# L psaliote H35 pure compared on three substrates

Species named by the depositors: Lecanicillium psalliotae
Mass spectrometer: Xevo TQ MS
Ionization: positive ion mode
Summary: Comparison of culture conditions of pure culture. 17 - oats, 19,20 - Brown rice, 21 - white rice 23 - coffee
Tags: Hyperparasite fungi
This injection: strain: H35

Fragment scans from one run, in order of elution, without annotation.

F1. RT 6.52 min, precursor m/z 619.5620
strong (>30%): 91.0555 121.0982 149.1351 165.1268 262.2196 263.2435 313.2764 515.6286 527.4952 528.4859 545.4836 546.4958 600.4860 604.5692

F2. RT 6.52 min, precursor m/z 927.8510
strong (>30%): 243.2148 261.2155 269.0027 310.2440 441.8741 475.2541 475.3831 601.5234 631.4938 632.5162 671.5055
medium (5-30%): 99.0814 151.1164 277.2240

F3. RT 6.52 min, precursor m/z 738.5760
strong (>30%): 597.4858 598.4946
medium (5-30%): 598.4654 599.4985 599.5198 600.4982 601.5194 601.5483
weak (<5%): 337.2674 385.3090

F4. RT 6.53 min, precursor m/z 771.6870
strong (>30%): 184.0736 599.5033
medium (5-30%): 124.9983 133.0987 491.3746 534.2999 600.5096 601.5154 756.5612
weak (<5%): 431.3860 489.3647 602.5290 641.4924

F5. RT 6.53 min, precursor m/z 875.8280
strong (>30%): 521.4163 595.4588 595.4806 596.4720
medium (5-30%): 337.2722 340.2398 411.3153 447.3721 521.4403 522.4348 539.4395 581.4631 611.4808 874.2622

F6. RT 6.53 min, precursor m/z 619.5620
strong (>30%): 68.0595 135.1209 163.1410 191.1413 217.1064 247.2403 263.2332 265.1913 281.2472 339.2790 527.4889 545.4875 601.5032
medium (5-30%): 133.0984

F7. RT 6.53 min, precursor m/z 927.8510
strong (>30%): 133.0953 181.0929 184.0782 261.2224 271.1690 329.1119 594.0521 611.4564 615.5014 617.4928 619.2493 619.5299 647.4764 669.4587

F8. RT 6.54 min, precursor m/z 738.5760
strong (>30%): 597.4772 598.4781
medium (5-30%): 155.0150 485.3442 567.4382 598.5015 599.5001 600.4897 600.5099 601.5066 695.4554 730.5635
weak (<5%): 304.2570 599.4703

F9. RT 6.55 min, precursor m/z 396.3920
strong (>30%): 81.0701 94.0702 95.0864 119.0866 135.1215 146.1074 147.1271 161.1282 173.1368 189.1580 267.1286 299.1531 353.1735 355.2299

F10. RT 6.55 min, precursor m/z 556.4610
strong (>30%): 523.4594 541.4654
medium (5-30%): 79.0538 81.0686 89.0629 92.0754 133.0840 267.2252 279.2414 371.2302 439.4043 457.4077 523.4317 541.4418

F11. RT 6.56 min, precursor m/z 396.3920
strong (>30%): 93.0711 95.0889 105.0714 111.1167 121.1043 135.1153 147.1134 149.1329 163.1451 175.1493 201.1592 243.2015 311.9740 327.1051

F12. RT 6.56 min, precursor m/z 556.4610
strong (>30%): 523.4608 541.4602
medium (5-30%): 89.0582 95.0794 133.0854 261.2114 261.2275 263.2305 279.2273 312.2415 341.2348 371.2150 375.3603 523.4296

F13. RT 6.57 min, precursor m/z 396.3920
strong (>30%): 95.0886 131.0879 148.1177 149.1322 151.1425 161.1317 163.1551 173.9714 175.1494 215.1794 287.2710 299.2682 313.2881 360.1443

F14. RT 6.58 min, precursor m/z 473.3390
strong (>30%): 473.3452
weak (<5%): 121.0641 149.1269 185.0595 236.0219 279.1015 305.0633 353.1786 354.1769 365.1515 429.1229 430.1276 445.3715 457.4296

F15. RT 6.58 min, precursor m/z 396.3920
strong (>30%): 95.0863 97.1006 109.0991 135.1190 147.1170 151.1429 161.1316 189.1668 201.1613 203.1765 233.0329 243.1900 287.2714 378.1003

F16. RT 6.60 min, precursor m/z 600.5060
strong (>30%): 87.0459 135.1134 318.2135 528.4819

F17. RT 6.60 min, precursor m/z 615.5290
strong (>30%): 121.0994 151.1400 163.1489 201.1661 241.1812 261.2212 295.2379 313.2729 335.2544 337.2754 339.3096 363.3359 386.3295 413.3418

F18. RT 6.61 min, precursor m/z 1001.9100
strong (>30%): 333.1513 335.1626 336.3049 389.2006 547.3854 615.4930 671.4987 672.5063 677.9059 701.4410 719.2369 743.4632 806.8352 958.1796

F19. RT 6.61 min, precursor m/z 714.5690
strong (>30%): 573.4873 574.4920 575.4993
medium (5-30%): 306.2774 509.2751 576.5037 714.5775

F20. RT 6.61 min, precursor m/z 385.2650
strong (>30%): 105.0690 108.0892 120.0956 135.1155 145.1069 149.1226 162.1374 176.1496 190.1747 222.2280 247.2330 294.1216 329.0462 378.7405

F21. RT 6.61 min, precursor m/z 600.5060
strong (>30%): 97.1077 105.0691 177.1259 243.2024 267.2141 317.2062 319.2255 339.3000

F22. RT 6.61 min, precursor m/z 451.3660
strong (>30%): 413.3788
medium (5-30%): 69.0349 79.0510 109.1003 121.1022 123.1139 149.0217 163.1255 378.1786 411.3577 413.2707 413.4186 413.7194 414.3768

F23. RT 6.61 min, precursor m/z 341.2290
strong (>30%): 301.0771
medium (5-30%): 135.1146 183.0332 227.0267 228.0351 285.2155 301.0572 302.0761
weak (<5%): 90.0559 298.2717 327.1946

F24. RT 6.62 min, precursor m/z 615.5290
strong (>30%): 94.0738 95.0897 133.1041 135.1153 137.0923 262.2628 325.2801 335.2602 340.2888 495.4585 524.4406 594.5268 597.5323 599.4892

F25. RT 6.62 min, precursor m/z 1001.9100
strong (>30%): 265.1552 273.2415 351.1957 353.2350 413.1976 671.4834 680.4643 705.4224 721.4891 862.4777 871.5123 952.3596 957.4317 969.7760

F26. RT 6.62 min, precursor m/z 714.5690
strong (>30%): 573.4864 575.5005
medium (5-30%): 79.0594 300.1324 574.4925 576.5056 714.5674
weak (<5%): 655.4933

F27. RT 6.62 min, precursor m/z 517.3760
strong (>30%): 517.3719
weak (<5%): 89.0621 125.0000 265.0590 299.1017 303.1454 335.2708 349.1600 363.1790 477.1137 478.2754 485.3691 499.3761 499.4553

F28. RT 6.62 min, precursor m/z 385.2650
strong (>30%): 107.0826 107.0917 133.0842 160.1152 161.1376 189.1672 243.2136 244.2042 257.2298 295.2419 309.2557 344.1271 368.2268 368.3119

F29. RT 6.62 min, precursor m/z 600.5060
strong (>30%): 317.2031 319.2621 528.4641

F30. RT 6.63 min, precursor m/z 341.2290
strong (>30%): 301.0749
medium (5-30%): 225.0131 231.0065 302.0789 341.2248
weak (<5%): 72.9042 111.1175 182.0641 268.3044

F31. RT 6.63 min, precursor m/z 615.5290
strong (>30%): 67.0548 84.0504 93.0648 95.0862 149.1248 175.1460 245.2251 257.2328 285.2485 336.3300 339.2976 354.3471 378.2721 580.4807

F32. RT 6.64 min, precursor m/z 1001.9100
strong (>30%): 327.1883 388.9658 504.2786 671.5228 720.1802 721.5196 741.4558 764.2909 845.6084 912.6622 913.6701
medium (5-30%): 658.5477 672.0139 673.1942

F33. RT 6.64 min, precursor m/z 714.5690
strong (>30%): 573.4899 574.4871 575.4990
medium (5-30%): 263.2452 280.2609 575.4736 576.5019 627.4227 714.5727
weak (<5%): 184.0753

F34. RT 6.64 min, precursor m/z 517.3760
strong (>30%): 517.3714
medium (5-30%): 91.0520
weak (<5%): 89.0611 173.0687 173.0818 227.0594 239.0624 241.0285 388.1741 408.0496 429.0960 499.4432 499.5356 501.0210

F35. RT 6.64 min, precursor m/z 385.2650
strong (>30%): 93.0713 98.0705 121.0716 121.0982 135.1097 159.1048 161.1299 162.1381 176.1484 203.1783 272.1021 274.2667 276.2757 286.2591

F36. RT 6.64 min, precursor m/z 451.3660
strong (>30%): 93.0703 411.3566 413.3759 414.3982
medium (5-30%): 121.1002 123.1128 138.1391 237.0670 255.2043 270.3117 281.1949 308.7187 311.1060 395.2256

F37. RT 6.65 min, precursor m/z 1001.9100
strong (>30%): 671.4960 673.4658
medium (5-30%): 155.1035 375.2408 460.1124 551.4904 659.5558 672.4823 769.5257 913.6470 937.7397 954.6898 969.7211 982.6940

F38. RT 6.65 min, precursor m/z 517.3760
strong (>30%): 517.3715
medium (5-30%): 107.0894 310.0970
weak (<5%): 67.0585 173.0787 193.0834 245.0076 267.0729 311.2779 355.0980 371.2434 407.3343 418.3040 499.4541

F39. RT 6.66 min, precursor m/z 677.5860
strong (>30%): 366.2519 677.5955
medium (5-30%): 379.2797 635.4616

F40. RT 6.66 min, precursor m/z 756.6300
strong (>30%): 184.0732
medium (5-30%): 86.0959 185.0760
weak (<5%): 601.5144 602.5257

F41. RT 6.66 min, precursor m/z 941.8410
strong (>30%): 270.1167 275.2041 289.1706 353.2303 353.2490 473.3657 491.3738 541.3777 613.4875 624.3867 647.4827 685.4904 853.5925 939.6976

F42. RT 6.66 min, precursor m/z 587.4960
strong (>30%): 187.1239 213.1260 262.2505 266.0814 313.2657 317.2590 328.2018 333.1468 359.2507 385.2093 474.3187 531.3690 560.3029 573.4841

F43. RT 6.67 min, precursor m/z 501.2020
strong (>30%): 89.0655 116.0612 151.1509 262.2300 275.1141 275.1286 281.0471 293.1224 359.2083 373.1413 423.2787 438.2623 459.1938 461.2686

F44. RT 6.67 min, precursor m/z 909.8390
strong (>30%): 119.0885 145.1071 311.2761 351.2494 576.4406 597.4491 599.4871 611.4496 613.4747 615.5131 631.4738 891.6901 893.7305 894.0552

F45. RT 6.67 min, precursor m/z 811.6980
strong (>30%): 184.0648 184.0794 265.2399 339.2956 527.3704 541.7484 600.5203 601.5173
medium (5-30%): 140.0641 337.2715 530.3933 599.5063 629.4531 809.5898

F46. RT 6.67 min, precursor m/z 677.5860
strong (>30%): 639.4398

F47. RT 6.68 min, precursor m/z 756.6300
strong (>30%): 184.0737
medium (5-30%): 124.9995 185.0745

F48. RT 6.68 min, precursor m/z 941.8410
strong (>30%): 293.2196 353.2217 599.5008 613.4819 645.4684 658.4880 924.7053 939.6331
medium (5-30%): 510.3130 590.4131 613.4574 617.5145 854.6221 923.6799

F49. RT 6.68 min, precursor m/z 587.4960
strong (>30%): 151.1139 265.0649 306.2947 309.1022 333.2581 337.2925 474.3159 571.4370
medium (5-30%): 255.2057 300.1953 317.2371 461.9506 471.1181 524.2693

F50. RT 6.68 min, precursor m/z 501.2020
strong (>30%): 221.1465 250.0874 422.1411 441.2418 443.3361
medium (5-30%): 149.0993 163.0195 217.0980 295.1056 319.1400 319.2936 321.7017 420.0519 484.3114

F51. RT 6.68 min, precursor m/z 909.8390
strong (>30%): 402.3410 429.2660 613.4761 614.4779 629.4946 874.7188 891.6770
medium (5-30%): 241.1993 277.2122 329.2876 597.4903 598.4598 618.5110 819.6839

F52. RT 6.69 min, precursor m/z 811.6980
strong (>30%): 184.0763 383.2847 475.3827 529.3889 601.5336
medium (5-30%): 227.1196 392.3341 403.2374 483.3443 485.3144 529.3446 531.3922 627.4078 639.4973

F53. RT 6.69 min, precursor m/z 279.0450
strong (>30%): 95.0844 201.0458
medium (5-30%): 67.0567 81.0691 121.0996 131.0868 149.1314 170.8676 173.1313 177.1292 202.0485 225.1785 261.2234 263.2373

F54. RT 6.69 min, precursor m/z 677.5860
strong (>30%): 380.2839 639.4294

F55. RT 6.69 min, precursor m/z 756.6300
strong (>30%): 184.0732
medium (5-30%): 86.0962
weak (<5%): 601.5179

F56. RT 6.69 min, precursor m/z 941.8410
strong (>30%): 351.2208 353.2258 491.3817 494.3591 599.4944 613.4517 651.4926 655.5099 800.5881
medium (5-30%): 277.2145 547.4050 613.4956 644.4761 685.3719

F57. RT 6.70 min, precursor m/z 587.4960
strong (>30%): 92.0459 109.1017 149.1327 179.1434 261.2212 277.2176 281.1130 313.2660 314.2910 335.1688 437.2138 498.4554 543.3511 573.4895

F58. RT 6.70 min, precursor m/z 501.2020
strong (>30%): 81.0659 87.0425 115.0516 248.2520 281.0547 331.0588 335.2338 374.1470 385.1429 415.0435 431.2468 444.2544 474.2134 496.4862

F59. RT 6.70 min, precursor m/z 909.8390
strong (>30%): 150.1361 163.1465 217.2021 261.2186 451.2835 601.7462 613.4753 613.5000 614.4778 655.4454 682.5654 770.6008 891.7050 894.6959

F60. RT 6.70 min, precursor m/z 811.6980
strong (>30%): 184.0804 207.1850 340.2856 407.2798 427.3358 455.3021 528.3566 529.3864 530.3607 531.3529 531.3881 533.3604 795.6077
medium (5-30%): 353.1773

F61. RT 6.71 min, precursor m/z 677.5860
strong (>30%): 599.5027 639.4402

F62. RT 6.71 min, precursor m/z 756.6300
strong (>30%): 184.0726
medium (5-30%): 86.0964 518.3080 601.5151
weak (<5%): 415.2993

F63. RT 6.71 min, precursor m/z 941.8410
strong (>30%): 247.2054 317.2204 351.1930 353.2242 353.2466 367.2532 504.2889 549.4513 597.4739 613.4756 613.6569 647.4725 648.5096 787.4365

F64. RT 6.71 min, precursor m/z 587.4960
strong (>30%): 117.0712 166.0508 251.1552 259.2011 262.2520 264.2779 277.2158 303.2349 308.2304 317.2131 335.2513 499.5210 526.3257 573.4919

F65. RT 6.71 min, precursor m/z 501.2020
strong (>30%): 121.1026 249.1487
medium (5-30%): 121.0573 185.1351 186.0872 307.1043 318.9888 329.2045 335.7028 341.3019 445.1146 459.1786 459.2898 499.3576

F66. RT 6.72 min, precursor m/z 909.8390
strong (>30%): 259.1787 377.2516 466.2911 580.4380 599.4922 613.4634 617.5054 627.4465 629.4772 630.4631 876.7077 891.7069 891.7338 893.7155

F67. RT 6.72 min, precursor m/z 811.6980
strong (>30%): 385.1613 529.3421 707.0823
medium (5-30%): 178.1341 339.2767 339.2915 359.2698 438.3310 497.3679 530.3856 597.4842 601.5125 669.4722 727.5185

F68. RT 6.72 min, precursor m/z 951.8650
strong (>30%): 671.4821
medium (5-30%): 353.2257 354.2309 654.4701 672.4730 672.5055 673.4783 673.5034

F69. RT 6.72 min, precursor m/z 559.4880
strong (>30%): 523.4511 541.4611 542.4621
medium (5-30%): 95.0845 261.2236 279.2280 331.2647 337.2867 404.3544 505.4350 513.4675 524.4517 525.4493 543.4666

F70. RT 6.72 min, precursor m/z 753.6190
strong (>30%): 184.0731
medium (5-30%): 86.0974 125.0000 262.2477 497.3026 498.3103 555.4095 574.5461 601.5009 601.5253 751.5181
weak (<5%): 397.3099 472.3578 499.3213

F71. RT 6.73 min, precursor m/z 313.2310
strong (>30%): 81.0635 81.0715 83.0889 95.0900 102.0833 109.1010 137.0648 137.1351 148.9294 188.9773 234.0041 274.0923 289.0778 313.2313

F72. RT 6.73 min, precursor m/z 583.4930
strong (>30%): 301.2117 527.3589
medium (5-30%): 302.2116 302.2242 303.2240 304.2292 471.3036 471.3263 472.3080 528.3594 528.6481 564.5312 565.5093 565.5355

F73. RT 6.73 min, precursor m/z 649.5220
strong (>30%): 220.1251 315.1748 321.2466 335.2208 337.2769 377.2225 534.4376 566.1460 575.5149 607.4105 609.3977 619.5142 629.5627 649.5204

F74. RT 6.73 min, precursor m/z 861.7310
strong (>30%): 181.1014 259.2112 273.2259 306.2832 319.2340 353.2680 433.3194 562.3824 581.3754 797.7794 801.6163 845.6453 859.5851 861.7207

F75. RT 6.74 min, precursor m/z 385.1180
strong (>30%): 97.0594 107.0837 139.0106 149.1297 173.1251 185.0079 201.0056 257.2310 317.2502 339.2940 343.0919 367.3243
medium (5-30%): 155.0660 309.2495

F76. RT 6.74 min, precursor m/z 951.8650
strong (>30%): 353.2293 671.4838 672.4890
medium (5-30%): 333.2051 573.3577 653.4724 655.4899 673.5023 949.7084

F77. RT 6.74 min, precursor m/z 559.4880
strong (>30%): 523.4537 524.4609 541.4570 541.4813 542.4584
medium (5-30%): 132.0899 133.1050 135.1157 147.1155 261.2243 279.2344 291.2308 524.4403 543.4694

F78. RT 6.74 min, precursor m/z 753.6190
strong (>30%): 184.0742
medium (5-30%): 262.2480 367.3229 497.3055 753.6106
weak (<5%): 125.0000 590.5555 710.4657

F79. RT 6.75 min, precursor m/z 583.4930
strong (>30%): 301.2129 471.3018 527.3533
medium (5-30%): 262.2535 282.2722 302.2172 305.2417 357.0650 415.2532 472.3086 527.3782 529.3701 564.5369 565.5370

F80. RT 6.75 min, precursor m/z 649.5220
strong (>30%): 135.1087 241.0644 337.2668 539.3402 602.5160 603.1986 607.4160 609.3958
medium (5-30%): 264.2701 338.2775 355.3431 369.2375 531.3978 611.3674

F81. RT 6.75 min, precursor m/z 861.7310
strong (>30%): 81.0696 231.1157 306.2740 459.2952 579.3826 640.4753 648.4831 650.5865 673.5308 685.0104 719.2408 843.6240 859.5594 861.7365

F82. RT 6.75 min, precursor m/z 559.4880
strong (>30%): 261.2175 523.4467 541.4621
medium (5-30%): 89.0640 95.0882 133.0980 149.1302 245.2280 295.2423 382.3182 443.3831 505.4395 505.4653 542.4573

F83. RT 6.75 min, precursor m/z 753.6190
strong (>30%): 184.0721 497.3064
medium (5-30%): 86.0965 124.9976 262.2503 263.2514 272.2534 471.3566 473.3635 498.3072 533.3785 572.5404 575.5692 751.5004

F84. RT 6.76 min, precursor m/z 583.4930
strong (>30%): 301.2127 471.3047
medium (5-30%): 262.2426 264.2606 302.2137 305.2443 325.1849 371.2238 472.2898 472.3090 527.3619 528.3543 528.3831 545.4542

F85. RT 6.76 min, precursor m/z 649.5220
strong (>30%): 149.1397 247.1431 251.1169 263.2334 279.2259 313.2801 381.2029 402.2047 487.3578 492.3844 526.4443 592.4117 610.5320 619.5339

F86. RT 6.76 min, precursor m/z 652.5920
strong (>30%): 280.2649 636.5834
medium (5-30%): 107.0839 245.2224 262.2472 263.2365 316.2770 339.2904 600.5733 610.3919 618.5676 619.5797 636.6108 637.5960

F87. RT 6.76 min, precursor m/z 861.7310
strong (>30%): 145.1025 179.1443 531.3986 565.3726 565.4072 600.5145 637.4777 647.3427 673.5427 765.5762 793.6586 804.5303 821.5745 861.7191

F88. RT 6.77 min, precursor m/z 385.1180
strong (>30%): 109.0620 123.1178 241.1960 271.2407 369.2444 371.2249
medium (5-30%): 134.1011 144.9825 149.1365 216.1764 258.2291 288.2814 345.1650 367.3295

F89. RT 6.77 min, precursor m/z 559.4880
strong (>30%): 202.1383 523.4428 541.4580 542.4672
medium (5-30%): 95.0873 181.0956 279.2289 315.2310 347.3014 397.2961 417.3575 429.3506 505.4477 542.5433

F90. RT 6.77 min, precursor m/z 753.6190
strong (>30%): 184.0712 262.2514 497.3078
medium (5-30%): 229.1802 388.1360 471.3415 473.3586 572.5401 573.5376 575.5478 590.5522 601.5123 753.6217
weak (<5%): 358.2782

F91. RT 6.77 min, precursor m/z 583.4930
strong (>30%): 301.2101 301.2257 471.2979 527.3622
medium (5-30%): 301.8366 302.2184 303.2278 305.2459 471.3273 472.2946 472.3090 473.3188 528.3615 566.5352
